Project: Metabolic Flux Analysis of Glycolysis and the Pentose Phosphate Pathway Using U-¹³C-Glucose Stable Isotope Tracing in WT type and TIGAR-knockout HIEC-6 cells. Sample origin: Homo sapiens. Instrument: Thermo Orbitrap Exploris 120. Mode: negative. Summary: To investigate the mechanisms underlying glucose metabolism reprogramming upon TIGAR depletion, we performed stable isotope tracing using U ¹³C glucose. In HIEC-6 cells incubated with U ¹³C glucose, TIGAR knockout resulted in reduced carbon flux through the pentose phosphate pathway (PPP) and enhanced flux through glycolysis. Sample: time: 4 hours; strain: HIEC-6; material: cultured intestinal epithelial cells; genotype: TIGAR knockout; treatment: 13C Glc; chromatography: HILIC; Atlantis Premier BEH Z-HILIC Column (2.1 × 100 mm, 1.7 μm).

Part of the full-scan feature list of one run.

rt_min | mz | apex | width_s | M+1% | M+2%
3.40 | 195.044 | 7.5e5 | 2 | - | -
3.40 | 70.946 | 4.1e5 | 9 | - | -
3.40 | 378.142 | 1.7e5 | 1 | - | -
3.41 | 837.008 | 2.0e5 | 2 | - | -
3.42 | 695.998 | 2.4e5 | 2 | - | -
3.42 | 694.001 | 1.8e5 | 6 | - | -
3.43 | 195.044 | 5.4e5 | 6 | - | -
3.44 | 220.093 | 7.8e5 | 1 | - | -
3.44 | 840.003 | 2.4e5 | 6 | - | -
3.44 | 836.009 | 2.3e5 | 4 | - | -
3.44 | 945.510 | 1.8e5 | 7 | - | -
3.45 | 142.973 | 4.4e5 | 9 | - | -
3.45 | 195.976 | 3.7e5 | 9 | - | -
3.45 | 838.672 | 2.2e5 | 2 | - | -
3.45 | 84.045 | 2.2e5 | 4 | - | -
3.45 | 462.989 | 1.6e5 | 4 | - | -
3.45 | 134.891 | 1.6e5 | 2 | - | -
3.46 | 116.929 | 9.6e5 | 3 | - | -
3.46 | 100.926 | 4.5e5 | 8 | - | -
3.46 | 227.961 | 2.1e5 | 4 | - | -
3.47 | 94.925 | 1.2e6 | 3 | - | -
3.47 | 97.931 | 2.4e5 | 7 | - | -
3.47 | 836.508 | 2.0e5 | 2 | - | -
3.47 | 697.330 | 1.7e5 | 2 | - | -
3.47 | 92.928 | 1.6e6 | 3 | - | -
3.47 | 116.929 | 1.2e6 | 1 | - | -
3.47 | 78.959 | 6.5e5 | 5 | - | -
3.47 | 132.868 | 5.6e5 | 3 | - | -
3.47 | 839.338 | 2.3e5 | 5 | - | -
3.47 | 693.335 | 1.7e5 | 3 | - | -
3.48 | 694.667 | 3.3e5 | 4 | - | -
3.48 | 837.340 | 3.1e5 | 4 | - | -
3.48 | 696.664 | 2.1e5 | 2 | - | -
3.48 | 162.839 | 1.7e6 | 1 | - | -
3.48 | 176.859 | 1.8e5 | 3 | - | -
3.49 | 136.863 | 2.1e5 | 4 | - | -
3.49 | 943.512 | 1.9e5 | 3 | 95 | -
3.49 | 218.103 | 1.8e5 | 9 | - | -
3.49 | 220.093 | 1.8e6 | 3 | - | -
3.49 | 94.925 | 1.7e6 | 2 | - | -
3.49 | 132.900 | 1.5e6 | 1 | - | -
3.49 | 838.006 | 3.2e5 | 2 | - | -
3.49 | 785.003 | 2.4e5 | 1 | - | -
3.49 | 217.083 | 2.1e5 | 3 | - | -
3.50 | 137.892 | 1.5e6 | 5 | - | -
3.50 | 163.836 | 3.4e5 | 4 | - | -
3.50 | 165.833 | 3.4e5 | 3 | - | -
3.50 | 202.082 | 2.0e5 | 1 | - | -
3.50 | 197.973 | 2.0e5 | 8 | - | -
3.50 | 156.945 | 1.7e5 | 4 | - | -
3.50 | 197.958 | 1.5e5 | 5 | - | -
3.51 | 116.929 | 1.8e6 | 1 | - | -
3.51 | 130.889 | 1.6e6 | 7 | 13 | 40
3.51 | 96.970 | 9.5e5 | 7 | - | -
3.51 | 132.868 | 5.4e5 | 4 | - | -
3.51 | 198.954 | 5.2e5 | 5 | - | -
3.51 | 283.030 | 4.1e5 | 4 | - | -
3.51 | 80.965 | 3.6e5 | 2 | - | -
3.51 | 193.979 | 2.9e5 | 9 | - | -
3.51 | 218.033 | 2.1e5 | 5 | - | -
3.51 | 154.947 | 2.0e5 | 5 | - | -
3.51 | 118.918 | 5.7e5 | 2 | - | -
3.51 | 82.954 | 4.7e5 | 9 | - | -
3.51 | 159.939 | 4.2e5 | 6 | - | -
3.51 | 327.024 | 3.8e5 | 5 | - | -
3.51 | 238.913 | 2.8e5 | 4 | - | -
3.51 | 176.859 | 2.8e5 | 2 | - | -
3.51 | 166.984 | 2.2e5 | 6 | - | -
3.51 | 837.507 | 1.6e5 | 2 | - | -
3.52 | 289.050 | 1.2e6 | 6 | - | -
3.52 | 78.959 | 9.0e5 | 4 | - | -
3.52 | 117.929 | 2.8e5 | 3 | - | -
3.52 | 324.030 | 2.7e5 | 5 | - | -
3.52 | 836.675 | 2.4e5 | 6 | - | -
3.52 | 84.951 | 1.9e5 | 5 | - | -
3.52 | 321.004 | 1.7e5 | 2 | - | -
3.52 | 839.004 | 1.5e5 | 4 | - | -
3.52 | 140.976 | 4.8e5 | 9 | - | -
3.52 | 271.039 | 2.7e5 | 3 | - | -
3.52 | 258.921 | 2.2e5 | 4 | - | -
3.53 | 325.027 | 1.0e6 | 4 | 14 | -
3.53 | 177.860 | 7.6e5 | 6 | - | -
3.53 | 178.859 | 6.9e5 | 7 | - | -
3.53 | 116.035 | 4.6e5 | 3 | - | -
3.53 | 182.857 | 4.2e5 | 5 | - | -
3.53 | 164.072 | 3.1e5 | 2 | - | -
3.53 | 120.032 | 2.4e5 | 57 | - | -
3.53 | 232.925 | 2.2e5 | 5 | - | -
3.53 | 146.046 | 7.4e5 | 2 | - | -
3.53 | 89.024 | 6.4e5 | 7 | - | -
3.53 | 148.053 | 4.3e5 | 2 | - | -
3.53 | 182.862 | 4.3e5 | 5 | - | -
3.53 | 288.054 | 3.6e5 | 5 | - | -
3.53 | 98.025 | 2.1e5 | 7 | - | -
3.53 | 221.056 | 1.8e5 | 2 | - | -
3.53 | 174.828 | 1.7e5 | 5 | - | -
3.53 | 134.891 | 6.0e5 | 6 | - | -
3.53 | 276.932 | 6.0e5 | 4 | - | -
3.53 | 165.833 | 5.0e5 | 4 | - | -
3.53 | 144.970 | 2.0e5 | 8 | - | -
